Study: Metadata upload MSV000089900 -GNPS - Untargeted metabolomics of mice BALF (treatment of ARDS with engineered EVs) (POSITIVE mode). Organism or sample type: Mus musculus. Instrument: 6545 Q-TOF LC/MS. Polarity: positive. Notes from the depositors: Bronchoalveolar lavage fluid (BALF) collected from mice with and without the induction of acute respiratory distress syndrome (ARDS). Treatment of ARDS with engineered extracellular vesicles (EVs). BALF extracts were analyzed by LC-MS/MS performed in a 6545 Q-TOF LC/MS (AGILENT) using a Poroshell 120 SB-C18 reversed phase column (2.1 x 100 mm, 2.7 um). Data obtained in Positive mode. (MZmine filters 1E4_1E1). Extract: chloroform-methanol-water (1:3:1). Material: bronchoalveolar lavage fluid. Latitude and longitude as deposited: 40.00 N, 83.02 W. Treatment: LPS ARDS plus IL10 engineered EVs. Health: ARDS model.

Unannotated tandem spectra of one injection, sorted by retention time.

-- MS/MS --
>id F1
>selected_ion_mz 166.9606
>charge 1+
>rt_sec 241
#m/z I
81.033 30.1
82.037 22.5
84.960 45.6
88.956 18.1
93.070 17.4
101.009 14.2
106.972 22.3
120.953 100.0
130.935 17.9
148.953 29.8

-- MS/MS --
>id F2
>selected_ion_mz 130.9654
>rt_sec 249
#m/z I
84.960 100.0
85.078 1.8
86.974 6.0
103.052 3.4
130.965 35.0

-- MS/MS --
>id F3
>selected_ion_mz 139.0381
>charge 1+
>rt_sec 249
#m/z I
60.953 33.3
74.931 49.1
88.949 97.6
116.932 100.0
116.980 4.4
120.955 51.8

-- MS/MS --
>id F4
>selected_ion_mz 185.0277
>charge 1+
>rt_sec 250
#m/z I
71.049 100.0
84.960 39.7
93.019 24.4
102.940 27.1
120.953 40.0
122.969 38.0
136.986 67.6
139.023 54.6
141.039 41.1
185.027 65.7

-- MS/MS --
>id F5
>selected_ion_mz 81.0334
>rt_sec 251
#m/z I
53.039 3.7
59.997 0.7
81.033 100.0

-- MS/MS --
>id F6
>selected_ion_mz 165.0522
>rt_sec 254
#m/z I
84.958 2.4
114.993 0.8
120.081 30.3
132.887 1.8
132.959 8.0
133.031 1.4
137.010 3.2
147.002 1.4
147.039 2.0
165.053 100.0

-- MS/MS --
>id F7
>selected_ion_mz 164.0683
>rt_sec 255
#m/z I
101.939 4.0
117.974 1.6
131.951 7.5
132.891 1.6
133.067 1.3
133.967 3.6
136.934 2.6
146.045 2.0
147.006 1.5
164.068 100.0

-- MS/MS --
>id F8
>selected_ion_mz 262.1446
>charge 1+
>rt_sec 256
#m/z I
100.077 7.9
148.111 50.9
164.931 14.4
174.090 8.3
175.101 18.9
194.876 8.7
197.895 8.8
204.105 14.6
235.859 9.5
262.145 100.0

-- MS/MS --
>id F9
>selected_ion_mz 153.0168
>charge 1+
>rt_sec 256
#m/z I
56.964 40.3
57.068 64.8
77.017 40.4
88.953 61.9
96.043 77.2
97.049 78.8
102.943 61.7
104.956 77.1
105.011 50.4
122.968 100.0

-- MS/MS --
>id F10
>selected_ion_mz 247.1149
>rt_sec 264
#m/z I
127.008 4.5
203.043 3.0
210.996 1.1
214.920 5.9
214.959 7.6
229.107 3.5
230.910 4.4
247.116 100.0

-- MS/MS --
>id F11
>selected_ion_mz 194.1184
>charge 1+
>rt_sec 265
#m/z I
84.959 20.4
98.974 10.4
130.966 7.5
135.045 8.9
136.933 9.5
144.904 6.0
145.942 10.5
148.114 7.3
149.114 5.9
194.119 100.0

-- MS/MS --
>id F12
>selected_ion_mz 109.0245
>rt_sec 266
#m/z I
58.951 8.1
59.006 9.2
76.928 46.0
79.013 12.8
80.945 5.1
80.956 0.9
90.979 37.9
94.953 22.4
109.025 100.0

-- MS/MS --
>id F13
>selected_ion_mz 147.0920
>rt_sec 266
#m/z I
68.983 4.2
101.008 33.9
102.943 3.2
114.988 31.1
117.029 5.7
117.040 2.6
118.943 6.9
129.028 2.2
132.070 3.5
147.092 100.0

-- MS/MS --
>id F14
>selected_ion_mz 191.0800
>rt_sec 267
#m/z I
80.946 9.6
136.930 3.3
144.980 9.0
145.015 9.5
146.080 6.4
154.910 14.0
154.936 5.3
172.930 5.3
172.984 11.0
191.082 100.0

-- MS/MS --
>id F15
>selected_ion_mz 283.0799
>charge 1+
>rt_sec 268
#m/z I
150.078 10.1
151.123 11.6
178.870 8.9
204.044 10.5
204.885 14.7
214.940 16.9
218.923 13.4
240.878 10.2
265.003 13.4
283.079 100.0

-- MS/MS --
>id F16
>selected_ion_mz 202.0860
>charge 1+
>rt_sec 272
#m/z I
69.981 17.9
85.028 14.2
113.974 17.7
134.941 8.8
136.933 9.3
144.967 10.4
150.936 8.8
150.987 9.9
152.984 19.3
202.087 100.0

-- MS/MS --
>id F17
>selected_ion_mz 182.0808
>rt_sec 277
#m/z I
116.977 2.7
122.056 4.0
132.900 3.3
136.930 9.6
164.107 0.8
164.961 2.2
165.039 4.9
172.987 4.4
179.923 3.0
182.078 100.0

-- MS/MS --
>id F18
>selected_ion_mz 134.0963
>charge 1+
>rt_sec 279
#m/z I
56.963 11.2
68.982 9.7
69.984 67.5
70.980 14.8
74.930 8.2
78.960 7.8
84.960 100.0
102.011 7.5
116.933 23.8
134.096 42.8

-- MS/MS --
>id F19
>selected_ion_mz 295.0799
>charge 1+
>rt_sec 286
#m/z I
83.084 30.0
102.057 25.3
159.087 30.4
167.000 27.0
214.858 26.1
226.960 30.8
232.920 52.8
243.044 28.1
251.069 28.7
295.077 100.0

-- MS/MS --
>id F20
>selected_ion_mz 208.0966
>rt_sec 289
#m/z I
122.076 6.0
134.988 3.2
146.018 1.1
172.971 3.9
176.033 2.3
190.047 1.7
190.911 5.5
190.941 7.2
199.966 1.7
208.096 100.0

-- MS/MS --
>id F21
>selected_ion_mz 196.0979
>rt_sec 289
#m/z I
64.013 4.4
79.054 5.5
126.021 4.5
130.966 3.3
162.010 4.6
176.918 3.6
178.909 3.4
179.095 4.6
186.902 7.8
196.097 100.0

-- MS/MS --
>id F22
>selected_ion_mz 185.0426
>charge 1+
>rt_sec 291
#m/z I
117.913 51.7
120.955 45.5
122.968 28.1
136.984 85.3
139.070 22.4
149.002 22.4
150.002 21.9
152.981 100.0
161.913 58.2
166.997 65.3

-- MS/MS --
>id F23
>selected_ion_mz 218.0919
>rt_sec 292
#m/z I
72.054 40.9
81.032 53.2
94.918 32.1
120.965 100.0
169.927 82.4
172.000 38.2
191.079 79.9
191.109 36.5
200.050 76.2
200.876 61.0

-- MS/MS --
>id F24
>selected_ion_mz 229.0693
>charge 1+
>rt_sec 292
#m/z I
81.032 69.3
109.049 66.4
122.959 69.1
136.926 100.0
170.082 86.4
176.907 56.5
183.080 70.2
192.990 54.3
193.053 51.7
212.156 49.9

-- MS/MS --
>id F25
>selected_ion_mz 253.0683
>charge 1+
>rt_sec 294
#m/z I
84.956 42.4
85.026 37.7
100.047 33.3
137.066 53.2
172.869 40.0
175.122 32.2
190.911 60.1
201.899 60.5
234.909 42.0
253.068 100.0

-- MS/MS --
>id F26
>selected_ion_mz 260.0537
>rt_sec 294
#m/z I
80.947 4.7
124.074 3.3
134.059 5.2
200.874 3.7
213.969 4.7
227.939 4.0
242.165 5.8
242.948 6.1
242.989 11.1
260.053 100.0

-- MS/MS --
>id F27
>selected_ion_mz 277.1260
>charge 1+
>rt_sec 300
#m/z I
84.960 18.6
138.027 12.7
145.017 20.0
187.072 13.0
206.879 15.1
212.968 14.8
213.075 12.3
227.021 10.8
259.117 100.0
277.123 47.6

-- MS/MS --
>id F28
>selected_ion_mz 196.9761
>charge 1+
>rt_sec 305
#m/z I
84.960 43.5
98.975 9.5
102.968 23.3
106.979 63.9
109.061 9.3
146.936 11.5
146.960 26.5
148.109 9.4
150.970 100.0
166.974 10.1

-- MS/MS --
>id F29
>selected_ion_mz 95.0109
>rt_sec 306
#m/z I
62.983 2.0
64.968 4.6
67.052 1.3
75.002 1.4
76.961 7.1
76.998 4.8
92.990 10.8
95.012 100.0

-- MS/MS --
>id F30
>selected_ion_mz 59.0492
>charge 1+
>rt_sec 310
#m/z I
57.734 2.2
58.952 12.8
58.961 12.8
58.992 0.8
59.048 100.0
59.088 2.4
59.211 1.0
